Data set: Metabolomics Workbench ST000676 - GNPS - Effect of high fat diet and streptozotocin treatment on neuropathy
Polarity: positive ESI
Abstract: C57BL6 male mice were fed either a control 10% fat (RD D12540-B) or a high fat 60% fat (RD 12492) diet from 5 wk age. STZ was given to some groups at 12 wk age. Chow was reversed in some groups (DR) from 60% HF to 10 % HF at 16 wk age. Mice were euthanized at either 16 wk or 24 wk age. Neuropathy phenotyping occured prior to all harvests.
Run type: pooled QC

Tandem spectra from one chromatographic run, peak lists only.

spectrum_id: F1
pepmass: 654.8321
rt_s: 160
mz_array: [337.0255, 338.0298, 393.0871, 394.0928, 469.1208, 470.1222, 525.1821, 526.1859, 581.2437, 582.2480, 637.3062, 638.3103, 639.3184, 654.8326]
intensity_array: [52, 10, 52, 15, 30, 13, 141, 86, 441, 300, 752, 1000, 11, 26]

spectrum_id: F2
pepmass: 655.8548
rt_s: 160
mz_array: [337.0250, 338.0249, 393.0865, 394.0907, 470.1207, 525.1822, 526.1859, 527.1865, 581.2424, 582.2478, 583.2505, 637.3053, 638.3099, 639.3127]
intensity_array: [23, 16, 21, 21, 16, 26, 87, 69, 52, 319, 311, 37, 590, 1000]

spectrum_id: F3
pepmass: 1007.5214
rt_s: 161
mz_array: [88.1127, 369.2982, 370.3004, 371.3036, 581.2446, 637.3033, 638.3107, 654.3328, 655.3291, 659.2784, 724.4056, 725.4153, 947.5219, 1007.5306]
intensity_array: [41, 121, 134, 56, 47, 972, 138, 266, 27, 57, 1000, 116, 111, 210]

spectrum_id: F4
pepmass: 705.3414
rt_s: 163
mz_array: [69.0460, 184.0714, 617.1663, 637.3003, 645.2267, 645.3074, 664.2639, 664.2857, 688.4172, 688.4818, 705.3419]
intensity_array: [103, 26, 6, 11, 11, 19, 7, 12, 8, 6, 1000]

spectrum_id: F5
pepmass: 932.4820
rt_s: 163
mz_array: [279.1589, 581.2415, 637.3052, 654.3307, 932.4836]
intensity_array: [22, 108, 1000, 551, 171]

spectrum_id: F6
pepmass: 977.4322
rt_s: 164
mz_array: [637.3004, 638.3176, 659.2864, 659.7887, 660.2900, 661.2888, 977.4332]
intensity_array: [9, 13, 851, 18, 109, 10, 1000]

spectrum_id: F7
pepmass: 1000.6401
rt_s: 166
mz_array: [151.0961, 347.3163, 363.3039, 364.3422, 637.2958, 637.3278, 644.3275, 654.3038, 659.2777, 659.3046, 1000.6365]
intensity_array: [260, 438, 22, 1000, 35, 18, 17, 12, 25, 11, 804]

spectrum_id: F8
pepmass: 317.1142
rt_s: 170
mz_array: [98.9790, 128.9519, 135.1118, 167.1476, 214.9566, 215.9510, 233.1447, 240.1203, 256.9641, 257.9735, 258.1283, 282.2576, 298.9520, 317.1155]
intensity_array: [48, 72, 14, 23, 9, 27, 9, 9, 200, 29, 10, 41, 42, 1000]

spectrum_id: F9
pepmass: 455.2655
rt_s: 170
mz_array: [145.0996, 177.1370, 305.1912, 320.1912, 321.2093, 339.2208, 377.2343, 395.2491, 414.2722, 455.2709]
intensity_array: [24, 13, 43, 20, 1000, 17, 12, 212, 54, 741]

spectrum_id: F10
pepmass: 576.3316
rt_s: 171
mz_array: [119.0856, 133.0640, 184.0728, 206.0851, 263.1277, 279.1560, 280.1640, 397.2020, 411.1902, 531.2692, 558.3947, 559.2932, 559.3140, 576.3367]
intensity_array: [201, 45, 40, 20, 93, 32, 39, 113, 25, 1000, 20, 42, 37, 924]

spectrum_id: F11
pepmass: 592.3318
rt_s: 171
mz_array: [59.0623, 119.0867, 279.2376, 321.0231, 321.0371, 377.0909, 433.1547, 531.2639, 533.2841, 557.4593, 575.2903, 575.4462, 575.4722, 592.3297]
intensity_array: [31, 31, 27, 49, 25, 492, 1000, 27, 49, 98, 116, 34, 67, 480]

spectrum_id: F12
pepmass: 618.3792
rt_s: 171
mz_array: [88.0739, 88.0798, 88.1126, 119.0881, 133.0631, 382.1648, 397.2039, 411.1661, 455.3335, 501.3124, 514.1963, 531.2719, 559.1741, 560.3694]
intensity_array: [29, 69, 1000, 56, 27, 44, 23, 23, 32, 30, 32, 315, 122, 95]

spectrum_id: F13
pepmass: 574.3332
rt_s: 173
mz_array: [88.1117, 149.0222, 205.0855, 279.1588, 296.1826, 574.3329]
intensity_array: [16, 462, 413, 1000, 34, 73]

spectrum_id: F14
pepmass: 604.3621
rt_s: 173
mz_array: [74.0980, 185.1001, 325.2755, 326.2760, 397.2090, 397.2737, 441.3088, 487.2869, 531.2858, 544.3923, 546.3362, 563.2281, 602.4645, 604.3558]
intensity_array: [166, 23, 198, 225, 60, 60, 45, 38, 114, 30, 40, 41, 21, 1000]

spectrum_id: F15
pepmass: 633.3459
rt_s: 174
mz_array: [59.0633, 102.1275, 103.0881, 184.0701, 219.1449, 498.1533, 531.2642, 531.2826, 556.1641, 557.1623, 571.1761, 615.1680, 616.1719, 633.3426]
intensity_array: [46, 34, 36, 14, 18, 30, 15, 39, 14, 16, 54, 23, 253, 1000]

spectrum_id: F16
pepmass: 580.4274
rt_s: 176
mz_array: [104.1076, 184.0724, 301.1409, 302.1437, 341.3145, 506.3575, 524.3708, 524.4552, 539.2221, 545.4310, 580.4341]
intensity_array: [33, 151, 471, 485, 14, 92, 948, 10, 10, 12, 1000]

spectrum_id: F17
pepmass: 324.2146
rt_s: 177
mz_array: [59.0641, 101.0571, 149.0237, 205.0869, 279.1589, 289.1722, 289.2526, 307.2603]
intensity_array: [48, 63, 1000, 353, 986, 142, 214, 466]

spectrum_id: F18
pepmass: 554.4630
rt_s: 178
mz_array: [133.0853, 207.0300, 223.0621, 266.9995, 281.0496, 297.0826, 327.1997, 355.0700, 371.1004, 372.1041, 420.1882, 537.1530, 537.4329, 554.4600]
intensity_array: [37, 62, 143, 102, 124, 37, 46, 404, 608, 37, 100, 71, 275, 1000]

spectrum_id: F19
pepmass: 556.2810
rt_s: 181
mz_array: [159.0801, 223.0636, 225.0610, 231.0768, 283.0508, 355.0721, 356.0755, 357.0680, 371.1046, 372.1004, 373.1001, 483.1947, 539.2515, 539.4340]
intensity_array: [134, 47, 39, 33, 33, 61, 47, 186, 112, 63, 265, 71, 1000, 41]

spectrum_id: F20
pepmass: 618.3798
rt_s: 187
mz_array: [88.0791, 88.1134, 119.0865, 500.1523, 531.2773, 544.1550, 545.1573, 545.2750, 559.1737, 559.2044, 573.3536, 583.3644, 583.4379, 618.3753]
intensity_array: [31, 322, 12, 25, 53, 12, 22, 12, 73, 9, 13, 12, 9, 1000]

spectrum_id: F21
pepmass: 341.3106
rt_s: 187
mz_array: [59.0630, 152.0620, 165.0715, 182.0767, 229.0392, 239.2408, 299.1862, 301.0690, 301.1427, 323.0562, 323.2240, 323.2845, 324.2990, 341.3138]
intensity_array: [214, 36, 33, 20, 49, 23, 25, 45, 1000, 26, 40, 26, 20, 208]

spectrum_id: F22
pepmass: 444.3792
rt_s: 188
mz_array: [59.0624, 88.1112, 185.1163, 189.1262, 309.2143, 310.2228, 311.1949, 315.2525, 324.2249, 367.2619, 384.2546, 427.3657, 427.3871, 444.3829]
intensity_array: [327, 112, 205, 96, 92, 133, 184, 82, 136, 439, 296, 168, 132, 1000]

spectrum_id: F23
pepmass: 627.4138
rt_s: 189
mz_array: [59.0614, 219.1741, 283.1161, 301.1433, 348.9946, 349.2398, 413.2637, 565.2210, 567.1957, 610.3970, 610.4894, 616.1729, 625.4144, 627.4194]
intensity_array: [28, 519, 10, 59, 10, 10, 23, 21, 10, 38, 18, 10, 10, 1000]

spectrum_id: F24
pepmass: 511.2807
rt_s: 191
mz_array: [59.0638, 142.9379, 184.0739, 293.1890, 325.2178, 368.2752, 370.3344, 407.2754, 451.2983, 455.1455, 476.2270, 494.2436, 494.3994, 511.2803]
intensity_array: [110, 283, 78, 140, 88, 87, 55, 66, 55, 105, 204, 348, 117, 1000]

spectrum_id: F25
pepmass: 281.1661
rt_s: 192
mz_array: [57.0723, 93.0333, 94.0402, 121.0279, 122.0322, 123.0327, 149.0231, 150.0262, 151.0280, 205.0800, 206.0884, 207.0896, 246.1467, 281.1635]
intensity_array: [15, 19, 14, 35, 32, 29, 552, 820, 1000, 33, 88, 169, 13, 316]

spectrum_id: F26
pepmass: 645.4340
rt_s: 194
mz_array: [301.0750, 301.1404, 367.2808, 585.3933, 628.3779]
intensity_array: [47, 1000, 138, 16, 16]

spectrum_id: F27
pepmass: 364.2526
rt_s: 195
mz_array: [57.0731, 71.0854, 253.2533, 254.2563, 255.2582, 273.2657, 323.2234, 327.2863, 328.2949, 329.2527, 329.2941, 341.2408, 347.3063, 364.2559]
intensity_array: [18, 18, 20, 28, 76, 20, 1000, 41, 39, 16, 525, 38, 351, 57]

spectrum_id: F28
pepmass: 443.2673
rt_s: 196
mz_array: [309.2097, 323.2267, 324.2274, 327.2191, 341.2386, 353.2321, 383.2477, 443.2608]
intensity_array: [507, 630, 13, 20, 40, 10, 222, 1000]

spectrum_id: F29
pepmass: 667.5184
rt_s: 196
mz_array: [301.1447, 309.2105, 323.2235, 327.2166, 341.2300, 383.2509, 607.4080, 607.4924, 649.5003, 665.3818, 667.5165]
intensity_array: [7, 153, 190, 9, 7, 47, 9, 200, 5, 6, 1000]

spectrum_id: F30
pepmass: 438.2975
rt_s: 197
mz_array: [112.9998, 113.0136, 169.0255, 239.1539, 253.2536, 262.0620, 378.1184, 378.1343, 397.0993, 397.2434, 397.2947, 419.9353, 421.2706, 438.2994]
intensity_array: [93, 16, 616, 37, 34, 23, 17, 24, 28, 31, 48, 25, 1000, 238]

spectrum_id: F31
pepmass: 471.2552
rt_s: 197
mz_array: [301.1530, 315.2340, 327.2875, 328.2959, 329.2389, 369.2770, 389.2524, 411.2639, 436.2811, 436.3051, 436.3420, 454.2845, 454.3075, 471.2539]
intensity_array: [26, 27, 44, 250, 46, 24, 25, 21, 84, 29, 21, 16, 127, 1000]

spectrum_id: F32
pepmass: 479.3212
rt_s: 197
mz_array: [59.0638, 88.0840, 88.1130, 89.1146, 167.9941, 309.2090, 356.0667, 419.2248, 419.2580, 443.2556, 443.2775, 444.3474, 461.3873, 479.3247]
intensity_array: [223, 24, 106, 28, 29, 33, 28, 30, 46, 31, 86, 55, 24, 1000]

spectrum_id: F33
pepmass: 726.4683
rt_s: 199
mz_array: [329.2437, 367.2832, 368.2787, 543.4024, 666.4719, 666.5400, 667.3967, 667.5162, 667.5405, 685.4816, 685.5119, 690.5197, 709.3882, 726.4667]
intensity_array: [16, 13, 13, 116, 12, 12, 169, 24, 12, 42, 18, 9, 9, 1000]

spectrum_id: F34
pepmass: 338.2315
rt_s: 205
mz_array: [59.0618, 59.0877, 60.0653, 60.0823, 98.9763, 99.0795, 149.0229, 205.0922, 256.2651, 256.9651, 279.1557, 280.0943, 291.2684, 296.9578]
intensity_array: [1000, 14, 166, 195, 18, 24, 75, 53, 108, 20, 72, 46, 42, 32]

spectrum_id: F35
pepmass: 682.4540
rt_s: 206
mz_array: [59.0627, 119.0852, 397.2009, 531.2656, 541.3314, 545.2571, 581.2911, 600.3943, 600.4317, 622.1755, 637.3428, 665.3178, 665.3459, 682.4510]
intensity_array: [65, 14, 14, 47, 17, 11, 11, 41, 10, 20, 168, 27, 89, 1000]

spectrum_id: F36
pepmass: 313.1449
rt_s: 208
mz_array: [59.0644, 65.0426, 91.0541, 149.0223, 150.0262, 205.0840, 212.1184, 229.1545, 239.0601, 254.1460, 271.1631, 271.9480, 296.2711, 313.1451]
intensity_array: [31, 56, 831, 1000, 28, 335, 37, 34, 53, 27, 47, 28, 39, 482]

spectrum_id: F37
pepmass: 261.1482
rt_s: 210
mz_array: [98.9748, 99.9802, 140.0042, 141.0031, 158.9922, 160.0029, 160.0352, 162.1353, 200.0557, 201.0591, 217.0958, 226.1418]
intensity_array: [1000, 251, 296, 149, 263, 264, 370, 160, 118, 237, 62, 126]

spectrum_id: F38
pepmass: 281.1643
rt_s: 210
mz_array: [93.0338, 121.0302, 122.0336, 123.0305, 127.0869, 149.0231, 150.0266, 151.0278, 153.0730, 205.0847, 206.0902, 207.0918, 239.1512, 281.1635]
intensity_array: [10, 26, 44, 44, 12, 543, 805, 1000, 10, 27, 72, 204, 19, 288]

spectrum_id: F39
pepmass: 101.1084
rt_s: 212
mz_array: [53.0064, 55.0548, 55.0609, 56.0578, 59.0627, 60.0465, 60.0822, 61.0688, 74.0953, 83.0895, 84.0867, 101.1081]
intensity_array: [21, 10, 12, 10, 282, 1000, 160, 16, 12, 27, 57, 634]

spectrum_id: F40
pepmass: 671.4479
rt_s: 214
mz_array: [301.1413, 393.2989, 616.1772, 627.1851, 671.4458]
intensity_array: [113, 1000, 14, 16, 345]

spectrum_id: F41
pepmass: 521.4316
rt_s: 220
mz_array: [59.0631, 130.1579, 131.0854, 184.0713, 185.0779, 243.2066, 415.2686, 439.3159, 463.3828, 477.9082, 504.3002, 504.3661, 512.8776, 521.4323]
intensity_array: [156, 15, 18, 68, 41, 22, 13, 13, 29, 14, 32, 28, 11, 1000]

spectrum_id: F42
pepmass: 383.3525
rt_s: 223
mz_array: [67.0547, 81.0722, 104.9925, 109.1008, 127.1098, 143.0869, 149.1313, 239.2343, 247.2499, 301.1430, 302.1425, 323.2242, 365.3412]
intensity_array: [49, 31, 23, 325, 70, 15, 20, 45, 32, 1000, 20, 47, 86]

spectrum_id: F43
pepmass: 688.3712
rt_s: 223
mz_array: [149.0238, 280.1601, 285.1642, 391.2845, 392.2864, 393.2892, 431.2247, 483.1775, 511.2489, 549.2662, 551.2839, 671.3314, 671.3595, 688.3703]
intensity_array: [157, 60, 55, 283, 251, 204, 183, 67, 55, 112, 469, 358, 205, 1000]

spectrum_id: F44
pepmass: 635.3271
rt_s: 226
mz_array: [163.1114, 219.1747, 223.0516, 241.1934, 271.2043, 279.1134, 335.1798, 361.0977, 411.0785, 417.1537, 467.1378, 523.2011, 579.2599, 635.3260]
intensity_array: [26, 46, 12, 10, 14, 21, 14, 25, 9, 8, 76, 167, 271, 1000]

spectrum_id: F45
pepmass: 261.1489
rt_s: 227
mz_array: [98.9733, 99.9744, 99.9826, 133.0227, 150.0635, 158.9931, 159.0015, 159.0339, 159.9934, 160.0122, 201.0577, 201.1009]
intensity_array: [1000, 102, 561, 176, 187, 193, 289, 514, 193, 97, 434, 289]

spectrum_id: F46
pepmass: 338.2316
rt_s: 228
mz_array: [59.0623, 60.0619, 60.0809, 60.0890, 69.0707, 135.1157, 148.8996, 149.0238, 205.0804, 256.2629, 256.9576, 279.1584, 296.1670, 321.3237]
intensity_array: [1000, 150, 122, 40, 49, 38, 56, 142, 56, 57, 94, 42, 45, 58]

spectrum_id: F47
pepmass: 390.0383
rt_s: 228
mz_array: [83.0536, 129.0620, 149.0204, 223.2066, 302.0080, 311.3058, 349.2806, 355.2448, 355.2784, 355.3022, 355.3204, 373.2472, 373.3089, 373.3345]
intensity_array: [111, 311, 223, 364, 106, 215, 455, 229, 586, 344, 287, 118, 1000, 227]

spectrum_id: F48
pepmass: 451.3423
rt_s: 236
mz_array: [59.0619, 60.0620, 60.0678, 60.0839, 102.1309, 150.0244, 173.0785, 191.1885, 301.1362, 337.2838, 392.3156]
intensity_array: [1000, 45, 123, 134, 28, 23, 153, 26, 96, 34, 37]

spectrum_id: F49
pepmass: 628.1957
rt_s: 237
mz_array: [207.0322, 223.0625, 241.0718, 267.0002, 281.0506, 297.0825, 341.0170, 355.0704, 371.1015, 429.0897, 445.1217, 593.1569, 611.1707, 628.1946]
intensity_array: [48, 235, 32, 150, 157, 66, 137, 773, 1000, 137, 266, 82, 65, 813]

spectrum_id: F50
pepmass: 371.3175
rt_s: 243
mz_array: [59.0633, 71.0880, 83.0503, 101.0598, 111.0433, 129.0545, 147.0645, 166.9478, 241.1776, 259.1910, 266.9748, 268.9750, 312.3260, 371.3188]
intensity_array: [155, 35, 40, 145, 233, 656, 181, 52, 175, 266, 38, 238, 79, 1000]

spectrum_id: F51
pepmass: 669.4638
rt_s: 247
mz_array: [59.0635, 219.1741, 279.0969, 279.1672, 413.2598, 413.2784, 415.2202, 484.2670, 540.3208, 596.3692, 616.1667, 651.5012, 652.3423, 652.3766]
intensity_array: [70, 1000, 52, 14, 26, 33, 23, 19, 15, 438, 62, 13, 18, 64]

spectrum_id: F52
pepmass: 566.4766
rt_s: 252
mz_array: [88.1130, 147.1165, 149.1322, 161.1331, 175.1492, 215.1760, 243.2100, 369.3514, 419.3606, 479.3751, 548.3785, 549.4404, 549.4769, 566.4752]
intensity_array: [254, 10, 7, 14, 8, 7, 10, 550, 8, 48, 10, 7, 7, 1000]

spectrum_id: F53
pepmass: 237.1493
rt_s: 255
mz_array: [57.0715, 98.9753, 111.0438, 113.9544, 116.9864, 139.0326, 139.0444, 154.9795, 158.9958, 159.0080, 159.0327, 195.0991, 219.0453, 237.1472]
intensity_array: [156, 362, 29, 30, 20, 32, 86, 193, 240, 65, 46, 1000, 28, 386]

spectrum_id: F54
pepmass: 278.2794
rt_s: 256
mz_array: [121.0277, 149.0229, 205.0855]
intensity_array: [42, 1000, 132]

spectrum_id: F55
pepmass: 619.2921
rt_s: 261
mz_array: [117.0101, 361.1551, 417.2266, 507.1625, 533.2220, 559.2728, 563.2346, 589.2855, 619.2921]
intensity_array: [15, 9, 6, 7, 15, 7, 33, 127, 1000]

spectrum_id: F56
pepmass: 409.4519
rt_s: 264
mz_array: [71.0871, 113.1322, 149.0229, 150.0264, 167.0327, 168.0371, 213.2357, 241.2675, 261.1471, 262.1508, 279.1566, 280.1635, 392.2878, 409.4512]
intensity_array: [8, 7, 254, 120, 41, 20, 10, 7, 5, 11, 10, 23, 216, 1000]

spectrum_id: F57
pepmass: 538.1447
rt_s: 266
mz_array: [207.0316, 223.0640, 281.0520, 297.0831, 299.0598, 397.3666, 415.0291, 480.2649, 503.1126, 503.3648, 520.3811, 521.1149, 521.1769, 538.1487]
intensity_array: [333, 1000, 661, 112, 217, 80, 50, 52, 136, 39, 65, 427, 50, 610]

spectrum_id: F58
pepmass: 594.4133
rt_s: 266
mz_array: [119.0869, 133.0612, 184.0737, 301.1449, 307.2268, 413.2650, 426.8051, 427.2773, 443.3268, 456.9954, 457.3018, 487.0495, 576.4438, 577.3895]
intensity_array: [350, 41, 230, 30, 27, 31, 26, 85, 47, 60, 60, 56, 31, 1000]

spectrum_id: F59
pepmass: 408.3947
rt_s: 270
mz_array: [57.0725, 71.0873, 113.1324, 121.0282, 149.0232, 167.0335, 261.1483, 279.1590, 391.2838, 408.3925]
intensity_array: [19, 32, 35, 12, 1000, 161, 39, 111, 646, 24]

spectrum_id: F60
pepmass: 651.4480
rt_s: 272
mz_array: [130.0240, 198.0870, 219.1736, 261.1102, 301.1411, 302.1432, 413.2620, 416.2509, 578.2527, 615.1639, 634.3237, 634.4171, 634.4931, 651.4487]
intensity_array: [27, 347, 205, 75, 20, 18, 17, 398, 21, 38, 22, 130, 24, 1000]

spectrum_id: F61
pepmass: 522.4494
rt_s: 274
mz_array: [88.1127, 132.1368, 149.0202, 165.0913, 184.0744, 398.8521, 427.3551, 435.3314, 435.3507, 445.1315, 445.3698, 487.3824, 504.3497, 522.4558]
intensity_array: [586, 155, 31, 55, 129, 34, 64, 31, 70, 48, 244, 574, 42, 1000]

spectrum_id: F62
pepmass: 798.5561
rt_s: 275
mz_array: [113.1328, 149.0227, 167.0329, 184.0732, 261.1453, 279.1591, 391.2827, 408.3095, 780.5529, 798.5623]
intensity_array: [17, 115, 41, 92, 26, 65, 833, 34, 342, 1000]

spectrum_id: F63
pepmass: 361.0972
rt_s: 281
mz_array: [147.0176, 164.0835, 215.1458, 223.0511, 228.9971, 240.9799, 241.0626, 249.0645, 279.1129, 301.1371, 302.1456, 305.0374, 305.1388, 361.0976]
intensity_array: [27, 27, 31, 147, 47, 32, 65, 58, 112, 54, 42, 167, 79, 1000]

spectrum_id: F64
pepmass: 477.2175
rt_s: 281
mz_array: [147.1172, 159.0802, 213.1629, 215.1430, 223.0516, 243.1755, 271.2055, 279.1148, 297.1243, 305.0333, 335.1776, 361.0967, 417.1587, 477.2177]
intensity_array: [23, 26, 46, 113, 157, 41, 184, 296, 22, 164, 586, 410, 1000, 73]

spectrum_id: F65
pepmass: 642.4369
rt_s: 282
mz_array: [119.0855, 385.2935, 457.1285, 487.3360, 491.3348, 505.3463, 512.1919, 513.1915, 568.2557, 569.2591, 624.3146, 625.3202, 625.4016, 642.4356]
intensity_array: [61, 45, 19, 23, 23, 78, 92, 91, 27, 101, 34, 1000, 470, 268]

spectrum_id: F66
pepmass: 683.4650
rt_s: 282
mz_array: [336.1783, 337.1854, 454.1224, 455.1256, 509.1823, 510.1842, 511.1892, 566.2494, 567.2513, 621.3121, 622.3140, 623.3156, 643.2885, 683.4624]
intensity_array: [32, 15, 18, 19, 23, 92, 139, 57, 140, 38, 188, 1000, 34, 56]

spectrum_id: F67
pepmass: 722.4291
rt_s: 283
mz_array: [101.1073, 102.1283, 335.1771, 433.1506, 453.1256, 509.1811, 565.2440, 621.3088, 720.1142, 722.4227]
intensity_array: [18, 323, 14, 14, 18, 71, 61, 894, 12, 1000]

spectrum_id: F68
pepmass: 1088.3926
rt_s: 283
mz_array: [467.2349, 467.2548, 468.2455, 616.1750, 621.2949, 621.3353, 643.2932, 644.2620, 644.2857, 644.3076, 1079.6821]
intensity_array: [96, 51, 183, 1000, 32, 12, 138, 30, 55, 43, 11]

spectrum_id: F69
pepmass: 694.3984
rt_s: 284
mz_array: [74.0979, 407.2540, 579.5345, 621.3137, 694.4006]
intensity_array: [111, 9, 409, 26, 1000]

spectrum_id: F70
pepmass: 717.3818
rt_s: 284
mz_array: [97.0763, 184.0719, 566.2463, 616.1798, 621.2958, 621.3185, 622.3096, 622.3445, 638.3380, 639.3466, 643.2846, 700.3173, 700.3701, 717.3817]
intensity_array: [271, 231, 37, 236, 26, 16, 212, 47, 16, 107, 21, 28, 28, 1000]

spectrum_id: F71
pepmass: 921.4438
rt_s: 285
mz_array: [301.1408, 643.2925, 921.4459]
intensity_array: [167, 1000, 690]

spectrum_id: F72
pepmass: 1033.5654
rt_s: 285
mz_array: [413.2639, 643.2920, 1033.5715]
intensity_array: [373, 665, 1000]

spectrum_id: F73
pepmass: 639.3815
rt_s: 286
mz_array: [272.2091, 279.1146, 280.1178, 335.1771, 336.1806, 453.1227, 454.1256, 509.1841, 510.1877, 565.2471, 566.2497, 621.3107, 622.3119, 624.3239]
intensity_array: [70, 70, 61, 93, 109, 69, 393, 165, 236, 123, 349, 80, 1000, 74]

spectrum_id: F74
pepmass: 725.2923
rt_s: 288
mz_array: [102.1274, 622.3126, 623.3168, 624.3189, 643.2910, 684.2326, 725.2935]
intensity_array: [18, 17, 45, 91, 1000, 38, 530]

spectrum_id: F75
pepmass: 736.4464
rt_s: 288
mz_array: [115.0857, 116.1074, 116.1431, 184.0745, 509.1787, 621.3091, 622.3053, 622.3286, 623.3173, 676.4113, 719.5209, 719.5506, 736.4412]
intensity_array: [9, 10, 375, 7, 10, 32, 23, 16, 102, 6, 11, 14, 1000]

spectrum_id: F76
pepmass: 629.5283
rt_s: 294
mz_array: [253.1969, 271.2051, 307.2404, 335.2440, 350.3375, 351.3427, 353.2486, 371.2575, 389.2705, 569.3140, 611.4916, 611.5151, 612.4241, 629.5288]
intensity_array: [137, 64, 69, 78, 139, 199, 658, 1000, 851, 69, 105, 65, 201, 310]

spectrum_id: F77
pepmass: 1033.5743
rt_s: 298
mz_array: [413.2662, 643.2922, 1033.5698]
intensity_array: [570, 475, 1000]

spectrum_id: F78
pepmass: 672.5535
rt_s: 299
mz_array: [253.1933, 271.2108, 307.2414, 335.2355, 341.2433, 353.2477, 371.2578, 389.2701, 432.3115, 637.5071, 637.5417, 655.3285, 655.5328, 672.5555]
intensity_array: [40, 26, 49, 60, 25, 346, 441, 547, 117, 31, 36, 28, 82, 1000]

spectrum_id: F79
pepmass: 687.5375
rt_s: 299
mz_array: [149.0220, 150.0260, 167.0332, 184.0734, 205.0849, 206.0870, 279.1599, 280.1624, 391.2859, 392.2872, 627.3155, 645.3052, 646.2984, 687.5426]
intensity_array: [133, 30, 31, 200, 36, 14, 98, 63, 214, 308, 43, 21, 85, 1000]

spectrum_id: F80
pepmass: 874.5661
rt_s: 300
mz_array: [184.0739, 313.2691, 313.2859, 455.3140, 456.3113, 575.4931, 597.4865, 815.4207, 830.5109, 856.5576, 856.5895, 856.6573, 857.5175, 874.5686]
intensity_array: [14, 19, 14, 8, 11, 12, 519, 12, 12, 13, 39, 13, 200, 1000]

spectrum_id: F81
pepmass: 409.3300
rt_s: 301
mz_array: [71.0862, 149.0231, 150.0267, 151.0767, 165.0904, 167.0327, 168.0392, 177.0949, 262.1512, 280.1602, 350.3461, 391.3039, 392.2877, 409.3272]
intensity_array: [54, 914, 464, 33, 58, 132, 70, 35, 44, 96, 33, 41, 1000, 276]

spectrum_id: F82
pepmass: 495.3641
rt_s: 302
mz_array: [59.0641, 125.0622, 153.0566, 169.0505, 301.1443, 375.3311, 381.3322, 391.3698, 407.3522, 413.2670, 419.3530, 420.3094, 435.3468, 477.2329]
intensity_array: [18, 20, 58, 21, 60, 44, 48, 14, 14, 1000, 353, 14, 13, 19]

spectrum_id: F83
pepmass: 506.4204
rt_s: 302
mz_array: [74.0988, 88.1124, 116.1451, 356.9597, 377.0834, 377.2079, 446.3785, 471.3835, 488.3599, 489.2019, 489.3198, 489.3479, 489.4116, 506.4195]
intensity_array: [30, 582, 46, 18, 38, 27, 66, 20, 21, 60, 34, 101, 21, 1000]

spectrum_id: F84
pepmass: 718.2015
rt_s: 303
mz_array: [184.0732, 185.0766, 557.1622, 616.1758, 617.1780, 718.2014]
intensity_array: [184, 27, 20, 1000, 23, 203]

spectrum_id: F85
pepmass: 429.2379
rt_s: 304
mz_array: [59.0655, 163.1091, 165.0910, 177.0893, 205.1253, 279.2339, 280.9559, 380.3597, 383.3174, 384.9594, 394.4141, 411.3920, 412.3941, 429.2395]
intensity_array: [10, 24, 110, 9, 11, 11, 9, 10, 34, 10, 8, 11, 36, 1000]

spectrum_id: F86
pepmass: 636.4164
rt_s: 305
mz_array: [88.1132, 225.0331, 257.1901, 281.0886, 281.1342, 303.1644, 333.1678, 341.0986, 507.1578, 563.2330, 563.2771, 619.1923, 619.2955, 619.4684]
intensity_array: [105, 24, 39, 17, 30, 16, 34, 32, 41, 150, 25, 29, 1000, 70]

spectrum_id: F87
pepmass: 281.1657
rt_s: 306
mz_array: [57.0757, 94.0362, 121.0314, 122.0313, 123.0336, 149.0230, 150.0269, 151.0287, 205.0878, 206.0890, 207.0914, 281.1669]
intensity_array: [12, 12, 37, 37, 36, 528, 737, 1000, 43, 90, 178, 257]

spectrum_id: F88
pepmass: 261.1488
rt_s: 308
mz_array: [98.9759, 99.9787, 140.0018, 141.0084, 158.9924, 184.0942, 243.1416, 261.1466]
intensity_array: [1000, 374, 111, 250, 383, 286, 73, 302]

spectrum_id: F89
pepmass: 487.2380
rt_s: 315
mz_array: [97.0763, 147.0204, 165.0279, 209.0795, 210.9936, 301.1344, 305.0314, 361.0951, 417.1571, 427.3631, 445.3489, 445.3666, 470.3997, 487.2385]
intensity_array: [73, 80, 38, 53, 42, 37, 74, 116, 1000, 33, 42, 88, 41, 680]

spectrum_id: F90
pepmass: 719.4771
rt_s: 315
mz_array: [184.0718, 219.1727, 329.1607, 441.2975, 496.2788, 558.1545, 616.1740, 617.1736, 618.1848, 618.2154, 646.3595, 646.3892, 702.4467, 719.4719]
intensity_array: [165, 486, 15, 46, 92, 17, 137, 1000, 36, 18, 14, 27, 651, 614]

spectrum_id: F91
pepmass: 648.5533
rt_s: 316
mz_array: [159.1155, 165.1317, 227.1400, 301.1410, 319.2391, 337.2562, 343.2588, 355.2621, 373.2723, 390.0477, 391.2836, 613.5138, 631.5241, 648.5585]
intensity_array: [26, 11, 11, 11, 30, 100, 31, 647, 886, 12, 1000, 26, 136, 523]
